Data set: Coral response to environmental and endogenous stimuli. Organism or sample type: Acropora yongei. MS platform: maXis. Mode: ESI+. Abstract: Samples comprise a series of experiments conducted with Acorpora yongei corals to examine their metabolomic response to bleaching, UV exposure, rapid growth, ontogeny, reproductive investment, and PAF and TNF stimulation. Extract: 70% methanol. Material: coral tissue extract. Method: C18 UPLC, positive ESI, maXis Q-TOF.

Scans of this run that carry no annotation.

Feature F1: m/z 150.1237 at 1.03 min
94.079=13 104.008=13 104.930=19 105.058=17 106.066=12 116.931=14 120.081=16 120.945=5 121.085=14 134.097=58 135.105=100 136.106=40 139.104=7

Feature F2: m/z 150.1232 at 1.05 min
90.978=13 105.054=11 116.933=14 119.073=15 120.081=11 121.084=13 122.097=11 128.016=7 134.096=71 135.105=100 136.108=23 142.954=11

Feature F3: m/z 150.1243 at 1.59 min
92.047=6 100.952=6 106.064=9 107.956=9 112.910=8 118.065=9 120.082=16 121.089=10 132.092=7 134.098=47 134.856=3 135.104=100 136.110=8 148.108=8

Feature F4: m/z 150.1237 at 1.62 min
92.955=6 106.066=17 106.966=8 107.081=7 115.059=7 116.932=6 120.080=14 121.089=6 122.019=6 134.096=48 135.105=100 136.107=13 137.114=10 150.127=17

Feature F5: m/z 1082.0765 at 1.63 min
139.048=12 144.080=100 145.085=15 161.108=40 162.111=33 793.639=10 810.888=11 829.777=5 876.296=15 922.022=10 950.667=9

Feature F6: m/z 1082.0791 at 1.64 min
107.962=14 117.076=15 144.081=100 145.082=20 161.108=79 162.105=19 725.861=12 735.863=13 801.773=16 837.281=15 879.710=14 922.009=13 924.011=13 988.109=11

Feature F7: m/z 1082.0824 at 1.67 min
117.072=14 144.081=100 145.083=24 147.079=11 161.109=75 162.111=19 202.200=7 305.138=9 857.669=8 874.884=11 913.751=8 921.890=10 921.997=12 944.016=9

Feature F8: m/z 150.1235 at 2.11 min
94.075=10 105.054=14 105.068=18 106.040=7 106.066=17 107.071=13 108.074=10 116.936=13 120.081=34 134.097=46 134.948=9 135.105=100 136.107=32 140.944=8

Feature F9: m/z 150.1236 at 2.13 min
82.081=13 103.099=7 106.065=12 107.076=15 108.078=13 118.065=11 120.083=37 134.096=67 134.944=16 135.105=100 136.108=34 137.009=11

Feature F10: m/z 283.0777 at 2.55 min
101.952=11 119.037=9 128.986=11 133.108=9 136.062=100 137.064=19 191.926=10 203.916=13 229.916=11 233.985=11 244.139=9 264.109=13 269.907=10 275.065=10

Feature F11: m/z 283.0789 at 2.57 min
111.120=11 121.101=15 122.013=11 125.989=12 130.112=11 136.064=100 151.958=13 161.959=13 174.939=14 200.878=11 200.952=14 204.878=11 230.930=11 261.908=11

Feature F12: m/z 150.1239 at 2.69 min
105.048=6 106.070=10 107.069=7 116.929=11 117.067=6 118.066=10 119.076=10 120.080=46 121.087=13 134.097=57 134.126=7 135.104=100 136.106=18 148.116=7

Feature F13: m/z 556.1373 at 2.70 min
136.062=100 160.988=17 208.078=13 226.062=12 226.880=16 240.175=11 296.080=16 313.168=16 327.939=16 329.972=17 373.889=14 388.874=14 425.066=11 507.750=10

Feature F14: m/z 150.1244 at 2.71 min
91.055=4 93.058=5 93.079=6 104.008=6 105.058=5 106.065=5 108.082=6 117.935=5 120.081=7 121.085=5 130.039=5 134.096=35 135.105=100 136.106=23

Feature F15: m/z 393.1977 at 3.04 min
104.106=83 116.074=76 139.081=76 157.013=73 184.989=72 195.085=96 228.038=72 232.111=72 275.914=100 278.827=75 291.129=83 293.964=79 296.159=75 307.227=87

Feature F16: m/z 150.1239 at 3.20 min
91.052=11 94.063=6 103.061=6 105.056=7 107.077=6 108.078=12 120.082=19 121.081=6 122.020=12 134.097=56 134.949=7 135.105=100 136.106=11 148.115=7

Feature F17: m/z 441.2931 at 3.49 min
95.048=13 116.071=81 175.031=12 185.165=100 186.169=29 199.188=13 213.161=86 214.164=17 219.082=12 249.165=12 294.839=17 330.924=16 357.894=12 382.679=13

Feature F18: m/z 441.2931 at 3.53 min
111.091=14 157.168=22 170.095=15 185.166=100 186.163=36 211.071=16 213.162=54 214.166=19 223.074=15 229.122=15 229.154=50 237.107=15 396.866=14 429.864=17

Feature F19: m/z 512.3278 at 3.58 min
116.072=29 130.105=16 143.116=25 157.093=18 171.113=100 172.116=17 229.153=22 237.137=18 254.149=18 283.147=17 284.201=18 289.688=21 321.206=18 408.125=20

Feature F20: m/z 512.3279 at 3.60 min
116.072=26 143.119=26 171.114=82 199.182=31 229.159=42 239.175=23 242.159=17 284.198=100 336.117=18 343.690=18 351.672=18 363.150=17 398.915=17 494.772=19

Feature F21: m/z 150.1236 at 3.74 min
93.058=5 105.075=7 106.067=6 107.078=6 116.934=5 119.072=5 120.082=25 121.085=9 128.989=6 133.087=5 134.097=52 135.105=100 136.108=13 138.095=5

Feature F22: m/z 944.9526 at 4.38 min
107.971=73 192.914=68 219.132=62 224.101=85 293.142=60 303.111=81 313.203=93 440.889=62 453.255=77 581.464=100 649.792=62 683.414=59 716.988=77 726.409=71

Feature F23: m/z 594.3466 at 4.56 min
104.108=45 132.104=21 178.107=13 368.938=13 380.219=13 399.225=17 422.183=14 453.214=13 558.339=62 559.341=15 560.364=20 576.351=100 577.349=32 594.350=20

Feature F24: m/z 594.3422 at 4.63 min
104.107=46 132.106=34 181.126=19 201.090=21 247.095=20 321.192=21 361.669=20 491.347=22 537.267=20 558.340=100 559.341=37 576.355=82 577.354=69 577.469=22

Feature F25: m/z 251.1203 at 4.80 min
111.015=19 117.005=18 121.008=19 121.029=100 127.009=15 132.970=17 134.948=14 144.039=17 149.061=73 150.063=26 194.968=14 216.932=20 220.986=14 234.955=15

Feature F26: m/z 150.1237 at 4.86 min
74.979=3 93.072=2 107.071=3 108.083=3 116.935=3 118.065=2 120.082=5 121.085=5 131.072=3 134.098=48 135.105=100 136.110=8 148.111=3 150.126=11

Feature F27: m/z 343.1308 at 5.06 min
105.069=14 197.142=16 219.047=14 240.234=100 241.231=18 242.238=21 249.083=15 251.057=14 254.169=18 266.180=14 272.927=16 299.099=16 314.159=20 341.157=15

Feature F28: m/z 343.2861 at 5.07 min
133.066=12 156.132=14 158.992=12 172.955=13 173.990=12 183.984=14 217.190=15 217.906=13 220.913=14 240.230=100 241.238=26 251.075=12 255.112=16 268.970=23

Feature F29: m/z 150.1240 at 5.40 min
92.057=3 93.070=3 106.069=7 107.073=4 108.081=5 109.091=3 115.057=3 117.059=3 118.065=5 120.080=17 132.082=5 134.097=65 135.105=100 136.110=9

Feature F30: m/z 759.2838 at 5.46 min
275.041=12 309.053=23 321.051=53 380.180=14 389.185=12 437.095=18 455.111=100 456.120=12 475.873=13 535.295=16 537.272=12 598.178=12 713.307=14 714.304=17
